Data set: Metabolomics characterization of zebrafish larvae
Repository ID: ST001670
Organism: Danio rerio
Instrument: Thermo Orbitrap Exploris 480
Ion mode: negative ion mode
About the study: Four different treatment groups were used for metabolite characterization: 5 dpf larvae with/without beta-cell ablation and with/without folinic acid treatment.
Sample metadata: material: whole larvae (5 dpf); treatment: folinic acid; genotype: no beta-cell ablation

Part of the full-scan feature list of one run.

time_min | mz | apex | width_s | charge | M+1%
7.50 | 185.028 | 2.6e5 | 38 | - | -
7.50 | 312.579 | 2.5e5 | 4 | - | -
7.50 | 316.589 | 2.3e5 | 5 | - | -
7.50 | 165.040 | 2.2e5 | 9 | - | -
7.50 | 709.122 | 2.0e5 | 4 | - | -
7.50 | 196.994 | 1.7e5 | 3 | - | -
7.50 | 735.171 | 1.5e5 | 4 | - | -
7.50 | 105.019 | 1.0e5 | 24 | - | -
7.50 | 304.061 | 9.3e4 | 4 | - | -
7.50 | 310.003 | 8.7e4 | 4 | - | -
7.50 | 234.914 | 7.7e4 | 3 | - | -
7.50 | 248.023 | 5.5e4 | 4 | - | -
7.51 | 318.591 | 4.1e5 | 4 | - | -
7.51 | 312.083 | 4.1e5 | 4 | - | -
7.51 | 212.085 | 3.9e5 | 4 | - | -
7.51 | 635.187 | 3.6e5 | 5 | - | -
7.51 | 623.166 | 3.2e5 | 5 | - | -
7.51 | 269.089 | 2.8e5 | 5 | - | -
7.51 | 201.026 | 2.1e5 | 11 | - | -
7.51 | 300.951 | 2.0e5 | 5 | - | -
7.51 | 333.029 | 2.0e5 | 5 | - | -
7.51 | 492.982 | 1.9e5 | 5 | - | -
7.51 | 172.958 | 1.7e5 | 4 | - | -
7.51 | 346.055 | 1.6e5 | 5 | - | -
7.51 | 310.578 | 1.4e5 | 4 | - | -
7.51 | 70.800 | 1.3e5 | 4 | - | -
7.51 | 634.184 | 1.2e5 | 3 | - | -
7.51 | 207.015 | 1.2e5 | 5 | - | -
7.51 | 478.004 | 9.7e4 | 3 | - | -
7.51 | 272.089 | 9.5e4 | 3 | - | -
7.51 | 415.668 | 8.6e4 | 4 | - | -
7.51 | 316.087 | 7.7e4 | 3 | - | -
7.51 | 262.093 | 7.0e4 | 4 | - | -
7.52 | 273.465 | 2.8e5 | 5 | 2 | 25
7.52 | 246.489 | 2.0e5 | 5 | - | -
7.52 | 886.057 | 1.8e5 | 7 | - | -
7.52 | 251.962 | 1.7e5 | 5 | - | -
7.52 | 121.033 | 1.3e5 | 22 | - | -
7.52 | 450.162 | 9.3e4 | 6 | - | -
7.52 | 334.026 | 8.5e4 | 4 | - | -
7.52 | 373.102 | 8.2e4 | 3 | - | -
7.52 | 257.474 | 7.1e4 | 4 | - | -
7.52 | 223.046 | 6.7e4 | 8 | - | -
7.52 | 285.114 | 6.3e4 | 5 | - | -
7.52 | 337.067 | 5.8e4 | 3 | - | -
7.52 | 122.086 | 5.5e4 | 8 | - | -
7.53 | 240.977 | 3.9e5 | 5 | - | -
7.53 | 91.044 | 1.7e5 | 6 | - | -
7.53 | 278.976 | 1.2e5 | 6 | - | -
7.53 | 165.085 | 9.1e4 | 4 | - | -
7.53 | 356.170 | 7.1e4 | 5 | - | -
7.53 | 281.972 | 7.1e4 | 4 | - | -
7.53 | 188.035 | 6.5e4 | 5 | - | -
7.54 | 350.107 | 5.1e5 | 4 | - | -
7.54 | 159.077 | 2.5e5 | 5 | - | -
7.54 | 265.068 | 2.4e5 | 5 | - | -
7.54 | 337.082 | 1.3e5 | 4 | - | -
7.54 | 347.121 | 1.3e5 | 5 | - | -
7.54 | 261.132 | 1.2e5 | 3 | - | -
7.54 | 886.211 | 9.9e4 | 8 | - | -
7.54 | 359.109 | 9.3e4 | 3 | - | -
7.54 | 349.104 | 9.2e4 | 4 | - | -
7.54 | 166.095 | 9.1e4 | 4 | - | -
7.54 | 457.085 | 7.8e4 | 3 | - | -
7.54 | 261.109 | 7.6e4 | 3 | - | -
7.54 | 144.067 | 5.6e4 | 11 | - | -
7.54 | 184.028 | 5.6e4 | 5 | - | -
7.55 | 166.088 | 5.5e5 | 4 | - | -
7.55 | 189.052 | 4.4e5 | 4 | - | -
7.55 | 271.070 | 2.7e5 | 6 | 1 | 20
7.55 | 203.104 | 2.0e5 | 5 | - | -
7.55 | 206.103 | 1.3e5 | 5 | - | -
7.55 | 250.021 | 1.2e5 | 5 | - | -
7.55 | 291.168 | 1.2e5 | 3 | - | -
7.55 | 146.082 | 1.0e5 | 5 | - | -
7.55 | 265.995 | 9.1e4 | 4 | - | -
7.55 | 317.110 | 8.4e4 | 7 | - | -
7.55 | 212.065 | 7.6e4 | 4 | - | -
7.55 | 288.051 | 6.7e4 | 4 | - | -
7.55 | 154.027 | 6.4e4 | 6 | - | -
7.55 | 131.059 | 6.0e4 | 3 | - | -
7.55 | 502.989 | 5.9e4 | 3 | - | -
7.56 | 220.119 | 2.7e5 | 5 | - | -
7.56 | 112.052 | 2.3e5 | 26 | - | -
7.56 | 258.075 | 2.1e5 | 5 | - | -
7.56 | 365.135 | 2.0e5 | 5 | - | -
7.56 | 886.131 | 1.0e5 | 6 | - | -
7.56 | 385.102 | 9.1e4 | 4 | - | -
7.56 | 301.109 | 7.2e4 | 6 | - | -
7.56 | 281.480 | 7.0e4 | 5 | - | -
7.56 | 356.099 | 6.7e4 | 5 | - | -
7.56 | 355.088 | 5.9e4 | 4 | - | -
7.58 | 321.060 | 2.8e5 | 12 | 1 | 16
7.58 | 193.024 | 2.7e5 | 16 | - | -
7.58 | 402.011 | 2.5e5 | 6 | 1 | 17
7.58 | 494.001 | 1.7e5 | 5 | - | -
7.58 | 307.981 | 1.5e5 | 6 | - | -
7.58 | 885.980 | 1.5e5 | 3 | - | -
7.58 | 149.072 | 1.3e5 | 4 | - | -
7.58 | 75.009 | 1.1e5 | 77 | - | -
